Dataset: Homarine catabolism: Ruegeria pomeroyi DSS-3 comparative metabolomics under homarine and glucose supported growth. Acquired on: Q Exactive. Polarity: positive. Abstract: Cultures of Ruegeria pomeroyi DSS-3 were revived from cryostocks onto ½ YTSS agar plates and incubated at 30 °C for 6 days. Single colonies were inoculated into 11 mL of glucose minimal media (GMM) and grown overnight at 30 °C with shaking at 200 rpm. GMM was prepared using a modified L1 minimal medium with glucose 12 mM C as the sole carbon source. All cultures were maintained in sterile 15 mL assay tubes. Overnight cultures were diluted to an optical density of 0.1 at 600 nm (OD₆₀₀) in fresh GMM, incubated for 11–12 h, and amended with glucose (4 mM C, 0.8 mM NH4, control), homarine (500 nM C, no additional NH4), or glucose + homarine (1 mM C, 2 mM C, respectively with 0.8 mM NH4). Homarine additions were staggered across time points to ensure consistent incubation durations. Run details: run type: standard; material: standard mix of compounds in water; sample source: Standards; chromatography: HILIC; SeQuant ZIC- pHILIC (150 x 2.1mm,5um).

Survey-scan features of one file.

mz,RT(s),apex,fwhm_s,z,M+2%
145.1700,7,5.2e5,4,-,-
128.1436,7,4.5e5,4,-,-
117.1390,7,4.1e5,5,-,-
87.0923,7,3.6e5,3,-,-
447.3472,7,2.7e5,6,-,-
186.1967,7,2.4e5,4,-,-
360.3108,7,2.4e5,4,-,-
345.3198,7,2.1e5,4,-,-
214.2279,7,1.8e5,4,-,-
156.1497,7,1.6e5,4,-,-
339.2644,8,5.0e5,22,1,-
102.0667,9,4.3e5,11,-,-
284.1970,9,4.3e5,26,1,-
520.3554,9,1.9e5,11,1,-
80.0502,15,4.3e5,22,1,-
94.0657,15,1.7e5,36,-,-
128.9537,38,1.6e5,90,-,-
87.0559,59,1.6e5,80,-,-
88.0763,80,2.3e5,33,-,-
98.0718,85,5.6e5,4,-,-
110.0716,85,1.9e5,4,-,-
156.1384,108,3.8e5,10,1,-
480.2779,111,2.0e5,16,1,-
350.1810,111,1.6e5,14,1,-
538.2812,112,4.7e5,19,1,-
194.0847,112,3.9e5,21,1,-
118.0654,112,3.0e5,29,-,-
284.1968,112,2.3e5,21,1,-
462.2672,112,1.9e5,15,1,-
533.3257,113,9.3e6,15,1,5
516.2992,113,9.0e5,15,1,4
498.2886,113,4.4e5,14,1,-
88.0763,113,2.2e5,10,-,-
85.0766,113,1.7e5,4,-,-
136.1121,125,5.2e5,484,-,-
88.0763,125,2.6e5,128,-,-
114.0916,127,6.4e5,9,1,-
239.1390,133,1.3e6,6,1,-
261.1210,133,2.0e5,8,1,-
204.0867,134,1.1e6,4,-,-
336.1288,134,4.3e5,4,1,-
186.0761,134,3.5e5,4,-,-
318.1183,134,2.8e5,4,-,-
226.0685,134,2.5e5,4,-,-
358.1107,134,2.1e5,4,1,-
151.0967,134,1.6e5,5,-,-
190.0710,136,9.6e5,6,1,-
98.0718,136,7.4e5,4,-,-
212.0530,136,5.2e5,5,1,-
101.0714,136,3.6e5,4,-,-
73.0767,136,3.1e5,4,-,-
158.0448,136,2.8e5,6,1,-
140.0819,136,2.3e5,4,-,-
112.0872,136,2.3e5,5,-,-
110.0716,136,1.6e5,4,-,-
146.0812,137,1.5e6,7,1,-
76.0400,137,4.5e5,7,-,-
190.0452,138,2.8e5,8,1,-
86.0606,138,2.1e5,67,-,-
164.0932,139,5.3e5,19,1,-
178.1227,139,3.0e5,211,-,-
151.0615,148,2.0e5,19,-,-
100.1125,148,1.7e5,129,-,-
168.9906,152,2.6e5,30,-,-
314.9919,153,1.7e5,26,-,-
118.0654,159,3.0e5,47,-,-
123.0554,164,1.8e7,21,-,-
124.0588,167,1.2e6,20,1,-
122.0273,170,3.9e5,22,-,-
234.0771,184,9.2e5,26,1,-
86.0606,190,2.0e5,68,-,-
92.0374,201,1.1e6,200,-,-
141.1135,202,2.0e5,279,-,-
60.0645,203,3.9e5,251,-,-
147.0917,203,2.1e5,412,-,-
81.0454,203,1.8e5,519,-,-
150.1278,204,3.0e5,203,-,-
161.1073,204,1.8e5,422,-,-
128.9537,204,1.8e5,39,-,-
149.6006,207,1.9e5,17,-,-
150.0774,208,1.8e8,21,1,-
83.0610,208,3.1e6,942,-,-
178.1590,208,2.6e5,423,-,-
108.0434,208,1.8e5,11,-,-
151.0747,208,3.4e6,21,1,-
118.0654,208,3.6e5,84,-,-
164.1434,208,1.9e5,429,-,-
123.1000,209,3.6e5,334,-,-
191.1040,209,2.0e5,18,-,-
150.5562,209,1.9e5,13,-,-
100.1125,210,1.8e5,78,-,-
123.0667,211,2.1e5,18,-,-
95.0245,212,2.0e5,318,-,-
252.1091,231,1.6e5,36,-,-
286.9605,240,1.8e5,23,-,-
154.9749,243,2.5e5,25,-,-
132.0656,245,2.9e5,45,1,-
338.3416,245,5.0e5,393,-,-
190.1074,249,7.5e5,29,-,-
154.0532,249,6.7e5,9,1,4
86.0606,268,1.7e5,74,-,-
176.0917,274,1.9e5,18,1,-
190.0144,276,2.2e5,30,-,-
277.1992,278,1.9e5,460,-,-
126.0221,278,1.9e5,22,-,-
118.0654,285,3.2e5,10,1,-
479.1919,286,5.3e5,21,1,-
211.9963,286,2.8e5,40,-,-
137.0651,288,2.3e5,17,-,-
268.1038,292,5.2e7,32,1,-
136.0618,295,5.1e6,37,-,-
269.1011,295,5.9e5,32,-,-
98.0717,301,5.6e5,5,-,-
112.0873,301,2.3e5,6,-,-
137.0651,303,2.7e5,22,-,-
118.0654,304,3.2e5,40,-,-
128.9536,308,1.7e5,55,-,-
98.0717,332,5.4e5,4,-,-
276.1958,340,8.9e5,558,-,-
127.0696,345,2.7e5,4,-,-
98.0717,346,2.6e6,3,-,-
101.0714,346,1.8e6,4,-,-
73.0767,346,1.6e6,4,-,-
112.0872,346,8.5e5,4,-,-
140.0818,346,6.8e5,4,-,-
102.0666,346,5.8e5,5,-,-
97.0765,346,5.4e5,4,-,-
110.0716,346,4.3e5,4,-,-
124.0871,346,3.8e5,4,-,-
151.0976,346,3.0e5,5,-,-
85.0766,346,2.9e5,4,-,-
84.0562,346,2.8e5,5,-,-
117.0661,346,2.7e5,5,-,-
87.0558,346,2.6e5,4,-,-
125.0823,346,2.5e5,5,-,-
75.0560,346,2.3e5,4,-,-
89.0715,346,2.3e5,4,-,-
128.0820,346,2.2e5,5,-,-
113.0712,346,2.1e5,4,-,-
167.0927,346,1.8e5,4,-,-
99.0558,346,1.8e5,4,-,-
114.0665,346,1.7e5,5,-,-
100.0510,346,1.6e5,6,-,-
150.1277,348,3.4e5,281,-,-
127.0634,351,1.9e5,5,-,-
384.0714,354,2.5e5,40,-,-
94.0656,357,1.1e6,13,-,-
60.0645,358,3.3e5,86,-,-
98.0717,362,1.3e6,4,-,-
73.0767,362,5.1e5,4,-,-
101.0714,362,4.6e5,4,-,-
110.0716,362,3.8e5,6,-,-
97.0765,362,3.1e5,8,-,-
125.0823,362,1.6e5,4,-,-
163.1329,363,2.4e5,444,-,-
94.0656,363,1.4e6,15,1,-
100.0761,363,1.8e5,337,-,-
138.0549,365,1.4e8,26,1,-
196.1081,366,3.4e6,24,1,-
127.0634,366,9.6e5,25,-,-
263.1139,366,3.4e5,11,-,-
252.1219,366,3.3e5,20,-,-
128.0705,366,2.1e5,26,-,-
84.0643,366,1.9e5,424,-,-
119.0606,366,1.7e5,30,-,-
251.1250,368,1.7e7,20,1,1
139.0521,368,6.0e5,26,-,-
184.1193,368,3.4e5,24,-,-
189.0746,368,1.7e5,29,-,-
126.0663,369,8.8e7,26,-,-
92.0374,369,1.1e6,161,-,-
108.0560,370,2.5e5,23,-,-
127.0696,372,4.8e6,25,-,-
148.0481,372,1.1e6,33,-,-
109.0400,372,4.2e5,23,-,-
92.0374,373,1.1e6,70,1,-
167.0927,373,2.3e5,23,-,-
250.0509,377,1.7e5,36,-,-
123.0918,378,1.6e5,40,-,-
159.0277,396,4.6e6,23,1,-
200.0543,396,5.3e5,22,-,-
295.0661,397,1.1e6,20,1,-
182.1037,397,9.0e5,26,-,-
198.0986,397,1.6e5,26,-,-
138.0428,398,7.0e5,26,-,-
137.0458,399,4.7e7,26,1,-
175.0017,399,7.8e5,23,-,-
273.0842,401,2.4e5,20,-,-
466.0984,403,4.0e5,24,-,-
178.0723,403,3.7e5,24,-,-
331.0636,403,6.6e5,36,-,-
138.0548,404,2.4e6,4,1,-
98.0717,404,2.4e6,4,-,-
73.0767,404,1.7e6,4,-,-
101.0714,404,1.1e6,4,-,-
112.0872,404,7.3e5,4,-,-
102.0666,404,6.0e5,4,-,-
150.0775,404,6.0e5,4,-,-
268.1039,404,5.8e5,4,-,-
89.0715,404,4.7e5,5,-,-
